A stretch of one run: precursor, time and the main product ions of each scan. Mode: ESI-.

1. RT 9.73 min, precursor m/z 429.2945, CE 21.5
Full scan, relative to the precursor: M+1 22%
429.2946 (1000)
401.3001 (177)
348.3763 (16)
163.0325 (257)
147.0551 (48)
66.0197 (15)

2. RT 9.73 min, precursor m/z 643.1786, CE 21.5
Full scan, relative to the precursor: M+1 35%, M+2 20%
158.9745 (1000)
144.1360 (36)
115.9195 (501)
112.9842 (80)
100.9320 (177)
70.9667 (202)

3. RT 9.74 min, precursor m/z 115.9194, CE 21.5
115.9194 (1000)
99.9244 (103)

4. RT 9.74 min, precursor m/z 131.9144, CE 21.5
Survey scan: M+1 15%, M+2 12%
115.9194 (1000)
100.9323 (63)
99.9243 (59)

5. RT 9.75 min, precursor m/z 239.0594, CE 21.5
223.0281 (1000)
195.1381 (565)
154.0627 (71)
119.0164 (63)

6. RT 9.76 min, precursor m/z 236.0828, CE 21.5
236.0839 (214)
178.0400 (1000)
176.0245 (521)
174.0089 (295)
171.1685 (90)
145.9288 (99)
107.9248 (113)
103.9188 (293)
91.9299 (154)
57.0298 (67)

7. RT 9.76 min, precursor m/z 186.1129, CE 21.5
186.1127 (1000)
158.8921 (156)
142.8969 (140)
139.8886 (41)
125.0959 (589)
86.8801 (38)
86.0548 (35)

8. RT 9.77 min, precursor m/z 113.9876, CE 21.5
113.9874 (186)
97.9299 (507)
69.9976 (922)
68.9943 (1000)
59.0487 (29)

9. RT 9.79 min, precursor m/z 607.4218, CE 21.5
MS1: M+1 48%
314.0280 (249)
258.8672 (221)
180.9025 (228)
85.9487 (236)
71.0828 (390)
71.0797 (554)
71.0753 (1000)

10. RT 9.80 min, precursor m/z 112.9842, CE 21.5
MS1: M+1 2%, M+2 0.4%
112.9842 (88)
68.9943 (1000)

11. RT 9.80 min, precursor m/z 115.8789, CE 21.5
99.9243 (1000)
70.2671 (92)

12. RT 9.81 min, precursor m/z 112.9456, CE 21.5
68.9942 (1000)

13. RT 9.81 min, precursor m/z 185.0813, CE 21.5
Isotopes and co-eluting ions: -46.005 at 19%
185.0809 (629)
156.8938 (1000)
141.0909 (962)
140.8988 (545)
138.8900 (147)
125.0958 (186)
123.0802 (116)
99.9247 (135)
59.0122 (99)
58.9586 (93)

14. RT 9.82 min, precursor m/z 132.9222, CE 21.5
132.9222 (195)
116.9194 (45)
115.9194 (1000)
100.9322 (91)

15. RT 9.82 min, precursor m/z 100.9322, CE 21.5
100.9668 (7)
100.9322 (1000)
100.9247 (215)
100.8996 (6)
99.9244 (235)

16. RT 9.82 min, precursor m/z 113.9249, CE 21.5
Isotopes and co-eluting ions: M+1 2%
113.9249 (1000)
97.9298 (115)
69.9976 (226)
68.9943 (246)
62.9897 (5)
59.0486 (7)
52.9866 (6)

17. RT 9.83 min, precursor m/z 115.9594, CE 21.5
115.9613 (56)
99.9244 (1000)

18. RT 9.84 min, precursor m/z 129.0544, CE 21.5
129.0546 (377)
101.0231 (172)
99.9245 (1000)
85.0279 (435)
84.9834 (235)

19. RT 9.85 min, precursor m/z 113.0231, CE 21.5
68.9942 (1000)

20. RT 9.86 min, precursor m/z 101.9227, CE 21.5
101.9227 (663)
99.9243 (1000)

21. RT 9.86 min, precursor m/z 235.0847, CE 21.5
210.2119 (242)
199.8510 (265)
173.0108 (259)
146.9581 (845)
145.0161 (977)
128.9846 (334)
106.9275 (231)
104.9473 (243)
103.9186 (320)
90.9320 (615)
70.9324 (447)
70.9285 (1000)

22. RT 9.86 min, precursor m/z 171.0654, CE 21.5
171.0653 (461)
127.1116 (117)
127.0751 (1000)
81.9625 (99)
62.9738 (100)

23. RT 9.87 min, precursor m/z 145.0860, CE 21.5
116.9273 (35)
116.9195 (99)
115.9194 (1000)
101.9323 (82)
101.0593 (21)
100.9322 (747)
99.9245 (54)
71.0770 (20)
71.0726 (36)

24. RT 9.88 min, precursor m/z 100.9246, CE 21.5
100.9630 (5)
100.9321 (1000)
100.9247 (242)
100.8981 (6)
99.9243 (258)

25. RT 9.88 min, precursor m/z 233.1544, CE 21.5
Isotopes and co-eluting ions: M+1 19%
233.1541 (1000)
218.9813 (10)
218.9633 (13)
198.2456 (9)
91.8841 (8)
60.0816 (9)
53.9395 (9)

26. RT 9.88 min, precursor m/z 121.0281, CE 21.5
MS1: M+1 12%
121.0282 (1000)
101.0764 (24)
94.0287 (46)

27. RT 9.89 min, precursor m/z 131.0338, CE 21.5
131.0341 (63)
114.9322 (27)
113.9249 (1000)
99.9244 (266)
98.9377 (57)
87.0434 (131)
85.0647 (61)
69.0639 (240)
69.0596 (311)

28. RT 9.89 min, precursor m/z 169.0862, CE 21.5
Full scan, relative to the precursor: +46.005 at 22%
169.0860 (503)
146.1192 (61)
125.0958 (1000)
125.0595 (157)
97.0641 (64)
71.0487 (171)

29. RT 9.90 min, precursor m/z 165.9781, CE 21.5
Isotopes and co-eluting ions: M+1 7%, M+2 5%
165.9781 (1000)
164.0560 (8)
134.0060 (12)
74.8733 (7)

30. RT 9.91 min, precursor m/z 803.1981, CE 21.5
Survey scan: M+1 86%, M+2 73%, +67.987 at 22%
455.4185 (28)
357.2048 (29)
345.6852 (27)
312.7692 (25)
297.0446 (33)
273.8755 (23)
239.0593 (588)
239.0353 (38)
223.0278 (570)
165.0399 (1000)
149.0085 (35)
114.8697 (23)
91.0205 (253)
63.0609 (24)

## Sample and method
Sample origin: Solanum lycopersicum
Instrument: Thermo Q Exactive Plus Orbitrap
Sample: treatment: hypoxia (48 h waterlogging); strain: Moneymaker; material: roots; extract: isopropanol/chloroform/methanol lipid extraction; method: C30 reversed phase, negative mode; chromatography: Reversed phase; Thermo Accucore C30 (150 x 2.1mm,2.6um)
Study: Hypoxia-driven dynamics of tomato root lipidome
